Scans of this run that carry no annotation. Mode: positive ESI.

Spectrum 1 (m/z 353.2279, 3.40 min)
[353.230,1000]
[351.215,232]
[351.171,162]
[206.123,117]
[223.133,103]
[301.110,99]
[289.140,94]
[193.158,93]
[316.223,88]
[167.069,82]
[177.112,81]
[277.110,78]
[290.828,68]
[351.111,68]
[183.120,67]
[225.071,67]
[283.154,67]
[125.056,61]
[309.206,61]
[123.083,57]
[153.093,53]
[259.168,53]
[245.056,50]
[336.233,50]
[249.154,49]
[279.335,33]
[335.173,33]

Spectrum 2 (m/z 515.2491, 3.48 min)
[191.143,1000]
[209.153,232]
[192.148,143]
[223.121,95]
[313.086,95]
[117.055,91]
[191.030,81]
[385.222,81]
[497.264,78]
[227.064,77]
[461.219,77]
[371.171,76]
[291.187,72]
[107.085,71]
[189.054,71]
[268.069,71]
[335.223,70]
[122.066,66]
[151.037,65]
[179.066,65]
[182.050,65]
[185.103,65]
[205.073,65]
[247.129,63]
[137.088,62]
[169.056,62]
[302.123,61]
[138.102,60]
[385.112,60]
[269.158,59]
[208.141,57]
[133.094,55]
[289.143,55]
[207.143,54]
[279.133,54]
[483.277,52]

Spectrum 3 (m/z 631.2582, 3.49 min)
[181.050,1000]
[182.054,509]
[343.107,486]
[268.080,451]
[253.142,309]
[289.165,307]
[325.092,220]
[250.073,213]
[235.136,149]
[290.167,136]
[156.077,109]
[159.080,100]
[131.072,96]
[291.046,89]
[307.073,87]
[553.212,86]
[499.136,83]
[179.074,79]
[391.067,79]
[199.066,73]
[181.090,71]
[475.212,71]
[243.019,70]
[326.094,69]
[191.099,67]
[389.125,64]
[319.226,63]
[541.125,63]
[595.338,63]
[292.076,61]
[122.032,60]
[413.155,60]
[501.014,60]
[629.312,60]
[217.118,59]
[346.162,59]

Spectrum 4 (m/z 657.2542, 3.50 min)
[181.048,1000]
[343.104,377]
[199.061,103]
[182.052,68]
[325.085,38]
[654.254,38]
[299.073,34]
[183.097,32]
[465.171,30]

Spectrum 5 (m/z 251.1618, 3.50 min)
[219.074,1000]
[177.170,969]
[233.150,844]
[207.079,532]
[215.130,453]

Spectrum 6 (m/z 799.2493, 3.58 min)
[799.241,1000]
[457.134,331]
[167.070,217]
[181.047,167]
[456.139,165]
[272.169,142]
[357.080,135]
[489.218,123]
[343.102,121]
[544.074,115]
[486.142,112]
[168.087,110]
[447.243,108]
[502.150,108]
[199.063,106]
[301.110,102]
[778.070,102]
[436.151,100]
[474.217,100]
[272.084,94]
[437.267,94]
[368.176,92]
[281.090,90]
[283.155,88]
[299.171,88]
[208.079,83]
[243.116,83]
[389.105,83]
[739.450,83]
[473.188,79]
[309.139,77]
[554.188,77]
[671.051,73]
[313.102,71]
[363.137,71]
[427.135,71]

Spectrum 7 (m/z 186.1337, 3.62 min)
[163.114,1000]
[186.132,738]
[181.124,243]
[145.102,229]
[117.067,207]
[164.118,166]
[127.076,134]

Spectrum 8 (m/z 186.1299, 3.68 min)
[163.113,1000]
[186.130,800]
[181.124,197]
[182.132,180]
[113.024,170]
[167.104,118]
[181.954,84]
[164.113,42]
[158.073,37]

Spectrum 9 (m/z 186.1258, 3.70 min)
[163.115,1000]
[164.123,243]
[181.123,198]
[107.048,90]
[167.100,85]
[181.945,83]
[161.970,82]
[182.040,62]
[145.101,59]

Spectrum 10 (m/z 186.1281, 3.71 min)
[186.130,1000]
[163.116,978]
[181.122,338]
[182.123,205]
[99.063,169]
[164.119,145]
[162.967,104]
[145.101,91]
[101.043,84]
[164.103,67]
[153.088,60]
[168.167,53]

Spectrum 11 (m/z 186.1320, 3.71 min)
[163.113,1000]
[186.130,646]
[181.126,534]
[164.116,387]
[127.093,109]
[167.105,107]
[109.061,88]
[163.938,82]
[97.992,75]
[156.966,73]
[145.099,55]
[107.058,49]
[177.065,48]

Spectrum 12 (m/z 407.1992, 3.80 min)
[407.205,1000]
[251.119,226]
[405.185,109]
[252.168,96]
[372.107,94]
[295.149,93]
[107.087,90]
[302.102,88]
[250.070,87]
[223.084,81]
[207.136,78]
[229.139,74]
[181.129,71]
[233.109,68]
[277.084,68]
[237.132,66]
[121.063,65]
[203.108,62]
[332.188,61]
[227.132,59]
[387.186,59]
[297.070,54]
[375.055,54]
[219.135,53]
[349.199,52]
[389.241,49]
[261.196,47]
[193.085,45]
[405.272,43]
[361.135,39]
[235.097,34]
[348.187,32]
[353.278,22]
[208.111,21]
[375.141,21]

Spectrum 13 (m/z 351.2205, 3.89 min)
[349.198,1000]
[153.089,297]
[349.168,270]
[334.215,254]
[257.195,211]
[177.054,206]
[205.017,198]
[255.182,190]
[137.061,166]
[139.107,160]
[149.125,160]
[211.140,152]
[299.213,150]
[283.112,147]
[170.052,144]
[333.202,144]
[108.088,131]
[253.145,123]
[274.195,123]
[317.220,123]
[335.218,120]
[109.063,118]
[334.178,118]
[267.164,102]
[335.091,102]
[289.143,96]
[291.159,86]
[292.116,86]
[317.157,86]
[275.125,83]
[332.188,70]
[286.104,56]
[230.087,53]
[197.133,51]

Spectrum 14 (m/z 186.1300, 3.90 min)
[163.114,1000]
[186.130,615]
[181.123,255]
[145.102,177]
[164.118,111]
[107.050,72]
[170.086,70]
[182.131,68]
[93.036,65]
[181.013,65]
[181.952,61]
[99.062,60]
[76.028,58]
[146.110,53]
[143.997,48]
[127.095,36]
[97.044,34]

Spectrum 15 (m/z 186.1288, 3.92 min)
[163.114,1000]
[186.131,674]
[181.124,310]
[164.114,188]
[127.094,89]
[182.122,69]
[97.027,65]
[161.969,65]
[99.064,64]
[145.112,63]
[181.956,49]
[139.998,45]

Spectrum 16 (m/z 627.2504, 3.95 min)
[209.082,1000]
[191.071,337]
[167.071,263]
[181.086,244]
[210.090,238]
[177.055,221]
[181.048,160]
[134.962,94]
[194.089,94]
[264.087,94]
[251.131,87]
[627.254,85]
[102.090,83]
[325.111,81]
[456.263,81]
[611.151,80]
[274.217,74]
[270.080,70]
[307.187,70]
[309.076,69]
[608.273,69]
[221.114,68]
[333.955,68]
[345.162,68]
[358.136,68]
[393.194,66]
[201.079,64]
[417.161,64]
[292.076,61]
[624.055,61]
[163.033,60]
[193.052,60]
[168.074,59]
[576.300,59]
[259.155,56]
[270.173,55]

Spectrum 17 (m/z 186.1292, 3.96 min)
[163.115,1000]
[186.131,499]
[181.127,246]
[182.131,144]
[127.086,114]
[144.966,108]
[145.105,80]
[128.090,73]
[111.083,50]

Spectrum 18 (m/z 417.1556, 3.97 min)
[191.071,1000]
[417.157,357]
[263.087,241]
[385.128,201]
[93.073,191]
[367.119,191]
[297.160,151]
[304.201,151]
[415.213,147]
[99.039,141]
[183.116,139]
[204.069,133]
[357.126,133]
[205.080,122]
[317.105,120]
[387.190,120]
[231.105,116]
[167.071,112]
[359.159,112]
[153.084,110]
[309.125,110]
[195.058,108]
[233.084,108]
[400.233,108]
[307.102,106]
[385.276,106]
[387.148,106]
[330.099,104]
[399.201,104]
[239.187,100]
[263.115,98]
[388.132,95]
[225.070,91]
[150.063,89]
[257.077,89]
[264.083,89]

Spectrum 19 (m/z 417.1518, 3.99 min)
[191.071,1000]
[167.072,722]
[181.051,588]
[235.093,406]
[145.063,288]
[263.089,275]
[163.073,271]
[197.080,252]
[247.115,214]
[272.109,204]
[192.077,198]
[168.081,195]
[304.054,185]
[344.101,185]
[399.228,185]
[97.064,182]
[400.170,176]
[173.072,172]
[223.127,172]
[233.083,172]
[213.061,169]
[233.109,169]
[166.096,166]
[306.107,166]
[332.092,163]
[195.080,160]
[217.086,160]
[251.068,160]
[358.135,160]
[361.236,160]
[369.123,160]
[333.118,156]
[99.043,153]
[187.073,147]
[340.138,147]
[195.061,144]

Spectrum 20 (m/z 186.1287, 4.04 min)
[163.114,1000]
[186.129,983]
[181.125,319]
[164.116,188]
[145.108,134]
[163.944,65]
[99.067,48]
[117.975,43]
[75.026,42]
[121.066,41]
[161.098,38]
[181.955,38]
[182.125,38]
[118.967,35]

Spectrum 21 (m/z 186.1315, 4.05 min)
[163.114,1000]
[186.132,522]
[181.127,245]
[145.105,133]
[93.037,103]
[182.131,72]
[164.117,61]
[150.139,50]
[95.033,47]
[125.061,38]
[120.045,35]
[127.975,35]
[109.969,33]
[165.120,33]
[181.008,32]
[163.144,31]

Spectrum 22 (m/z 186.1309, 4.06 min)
[163.114,1000]
[186.130,668]
[181.125,476]
[145.105,130]
[93.038,84]
[164.115,81]
[170.053,45]
[177.023,45]
[183.125,44]
[128.096,41]
[116.041,37]
[75.028,36]
[157.065,34]
[99.064,33]
[95.018,30]

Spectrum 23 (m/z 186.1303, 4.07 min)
[163.114,1000]
[186.129,933]
[181.124,500]
[182.132,168]
[145.108,165]
[127.094,150]
[164.114,124]
[75.025,88]
[170.085,67]
[167.139,55]
[100.059,48]
[121.068,47]
[162.142,43]
[95.014,38]
[139.082,38]
[93.035,34]
[167.109,33]
[162.820,31]

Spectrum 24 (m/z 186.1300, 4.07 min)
[163.114,1000]
[186.130,881]
[181.126,293]
[164.117,177]
[145.104,133]
[122.068,41]
[160.027,40]
[128.094,38]
[123.118,38]
[174.903,35]
[180.017,32]
[75.024,31]

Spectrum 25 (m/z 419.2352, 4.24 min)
[401.214,1000]
[213.109,843]
[245.139,816]
[383.206,734]
[227.126,653]
[419.238,631]
[402.216,317]
[417.161,268]
[417.219,236]
[252.130,203]
[189.108,192]
[232.136,187]
[85.066,184]
[101.025,184]
[111.083,173]
[127.075,165]
[340.061,152]
[171.104,149]
[195.146,149]
[335.186,146]
[165.090,144]
[175.093,141]
[228.133,138]
[141.089,133]
[229.134,133]
[311.181,133]
[343.083,133]
[271.154,130]
[402.251,122]
[125.096,117]
[403.221,117]
[308.223,114]
[366.242,114]
[231.123,108]
[209.116,100]
[221.078,100]

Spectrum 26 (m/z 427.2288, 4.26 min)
[427.231,1000]
[99.045,108]
[211.088,102]
[425.210,100]
[189.066,81]
[143.106,78]
[183.104,78]
[165.092,76]
[146.106,65]
[273.213,65]
[123.115,63]
[169.119,62]
[191.137,62]
[131.051,61]
[239.164,61]
[361.235,61]
[395.282,61]
[385.155,60]
[295.222,59]
[366.197,59]
[190.170,58]
[205.117,58]
[237.099,56]
[319.188,56]
[397.182,54]
[357.115,53]
[341.173,52]
[389.270,52]
[409.182,52]
[233.137,51]
[239.121,51]
[261.141,51]
[291.201,51]
[357.242,51]
[271.162,49]
[301.053,49]

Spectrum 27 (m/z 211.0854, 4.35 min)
[211.086,1000]
[193.153,155]
[169.070,113]
[153.082,112]
[166.063,97]
[152.011,95]
[195.116,85]

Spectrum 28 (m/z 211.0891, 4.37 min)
[193.076,1000]
[182.092,941]
[169.023,838]
[164.070,559]
[194.154,309]

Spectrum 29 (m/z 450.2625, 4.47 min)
[415.229,1000]
[227.125,815]
[245.135,338]
[397.222,234]
[416.238,218]
[307.149,115]
[183.097,108]
[207.101,107]
[291.125,103]
[250.168,98]
[313.151,96]
[291.164,90]
[374.144,90]
[431.216,90]
[89.056,86]
[329.220,85]
[171.097,83]
[191.104,83]
[395.231,80]
[250.122,73]
[228.163,72]
[229.134,72]
[341.241,71]
[353.223,71]
[145.081,69]
[183.074,69]
[287.079,67]
[363.191,67]
[266.174,64]
[101.058,62]
[239.093,62]
[151.110,61]
[399.258,61]
[363.094,60]
[193.123,58]
[192.072,57]

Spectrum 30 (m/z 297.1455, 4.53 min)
[107.050,1000]
[133.063,225]
[295.158,118]
[213.085,80]
[291.100,78]
[257.249,71]
[108.049,68]
[105.066,62]
[278.185,58]
[185.085,57]
[261.155,57]
[279.139,57]
[107.128,50]
[280.211,50]
[205.084,48]
[240.239,45]
[221.117,37]
[163.144,33]
[295.120,33]

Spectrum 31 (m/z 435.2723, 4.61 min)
[435.270,1000]
[433.257,216]
[251.130,57]
[165.090,55]
[195.118,52]
[310.128,50]
[377.129,50]
[417.266,50]
[235.138,45]
[238.099,44]
[184.101,40]
[333.163,39]
[417.110,39]
[130.088,38]
[269.119,37]
[397.962,37]
[227.170,35]
[433.222,35]
[267.160,33]
[287.146,33]
[263.088,31]
[279.212,31]
[367.096,30]
[274.935,29]
[338.074,29]
[415.216,28]
[433.126,28]
[389.232,27]
[431.208,25]
[432.788,20]
[429.495,20]
[274.051,19]
[432.891,17]
[420.880,10]

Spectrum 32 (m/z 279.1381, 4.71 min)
[131.046,1000]
[107.069,875]
[165.056,719]
[187.110,708]
[211.072,677]
[168.977,584]
[237.113,573]
[177.115,563]
[213.100,563]
[99.083,552]
[191.079,542]
[229.924,510]
[243.033,500]
[201.055,459]
[224.088,448]
[259.108,448]
[107.050,417]
[239.108,292]
[125.056,156]
[173.090,146]
[187.061,135]

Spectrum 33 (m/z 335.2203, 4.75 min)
[335.218,1000]
[299.244,162]
[167.104,137]
[318.216,132]
[101.061,127]
[333.189,115]
[316.233,110]
[333.096,100]
[333.213,100]
[235.139,93]
[315.116,83]
[221.077,73]
[333.254,68]
[315.179,52]
[308.999,47]
[312.007,45]

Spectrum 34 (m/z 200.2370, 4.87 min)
[200.238,1000]
[160.997,124]

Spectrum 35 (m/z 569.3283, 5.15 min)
[569.334,1000]
[409.215,153]
[239.184,92]
[107.089,83]
[223.108,80]
[381.228,77]
[535.270,69]
[125.055,64]
[551.304,64]
[410.221,63]
[567.323,62]
[399.237,61]
[555.320,59]
[533.206,58]
[397.236,56]
[481.237,54]
[495.201,53]
[506.279,51]
[183.103,50]
[249.142,50]
[436.232,50]
[492.242,50]
[387.237,49]
[552.355,49]
[373.149,48]
[411.163,48]
[241.146,46]
[533.327,46]
[378.251,45]
[201.112,44]
[207.094,44]
[399.280,44]
[407.208,44]
[549.327,44]
[433.228,43]
[437.199,43]

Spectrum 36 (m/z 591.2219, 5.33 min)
[247.062,1000]
[327.157,703]
[137.060,395]
[328.158,353]
[189.090,322]
[227.130,288]
[248.066,279]
[325.140,257]
[205.051,248]
[203.104,224]
[570.302,188]
[589.289,171]
[589.331,171]
[191.104,155]
[163.035,149]
[160.996,137]
[175.074,137]
[296.190,137]
[279.167,135]
[489.116,135]
[335.207,131]
[266.256,129]
[139.075,126]
[351.157,126]
[221.119,122]
[259.140,120]
[320.181,117]
[177.055,115]
[95.095,113]
[161.057,113]
[449.233,109]
[455.171,109]
[99.045,106]
[201.128,106]
[289.142,106]
[155.100,104]

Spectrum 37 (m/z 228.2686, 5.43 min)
[184.926,1000]
[127.077,842]
[210.154,807]
[209.147,737]
[187.002,684]
[226.213,597]
[105.123,281]

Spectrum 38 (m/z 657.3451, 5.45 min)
[415.232,1000]
[227.128,789]
[397.216,418]
[469.246,331]
[245.137,328]
[171.099,288]
[639.351,284]
[654.345,271]
[189.080,237]
[487.256,231]
[451.216,227]
[105.068,224]
[223.103,224]
[657.338,224]
[228.118,217]
[294.286,217]
[209.113,207]
[655.249,197]
[195.116,194]
[610.307,184]
[284.199,181]
[362.267,181]
[221.131,177]
[639.322,177]
[235.142,174]
[267.157,174]
[326.182,174]
[331.187,174]
[199.111,171]
[111.081,167]
[264.148,167]
[275.157,167]
[201.160,161]
[246.141,161]
[225.105,157]
[405.312,157]

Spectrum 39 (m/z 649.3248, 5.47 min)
[649.318,1000]
[455.269,232]
[173.097,207]
[647.409,194]
[369.240,167]
[333.165,164]
[382.218,160]
[230.157,158]
[291.189,142]
[337.102,140]
[201.038,135]
[354.131,135]
[277.139,133]
[123.073,128]
[321.067,128]
[484.313,128]
[364.275,126]
[387.288,126]
[229.274,124]
[647.277,124]
[99.075,122]
[191.140,122]
[519.294,122]
[163.075,119]
[248.132,119]
[293.134,119]
[257.139,117]
[630.388,115]
[225.096,113]
[169.018,110]
[447.235,110]
[153.086,108]
[461.218,108]
[199.096,106]
[227.120,106]
[477.318,106]

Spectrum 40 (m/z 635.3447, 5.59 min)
[635.342,1000]
[633.349,157]
[249.108,137]
[534.246,119]
[435.239,91]
[189.133,89]
[309.182,89]
[98.067,86]
[284.133,84]
[447.235,83]
[170.055,80]
[410.263,80]
[210.102,79]
[426.299,79]
[307.143,78]
[319.224,78]
[182.131,72]
[135.079,70]
[221.141,70]
[341.166,69]
[215.181,68]
[338.179,68]
[277.178,66]
[325.212,66]
[393.219,66]
[456.304,65]
[258.275,64]
[268.058,64]
[610.320,63]
[265.141,60]
[425.189,60]
[356.211,59]
[477.318,59]
[513.265,59]
[429.253,57]
[533.269,57]

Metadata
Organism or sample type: Homo sapiens
MS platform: maXis
Study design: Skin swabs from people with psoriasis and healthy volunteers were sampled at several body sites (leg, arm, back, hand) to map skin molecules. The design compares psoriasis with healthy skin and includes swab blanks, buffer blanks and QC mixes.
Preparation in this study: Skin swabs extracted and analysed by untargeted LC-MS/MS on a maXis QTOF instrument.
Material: skin swab
Clinical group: healthy
Data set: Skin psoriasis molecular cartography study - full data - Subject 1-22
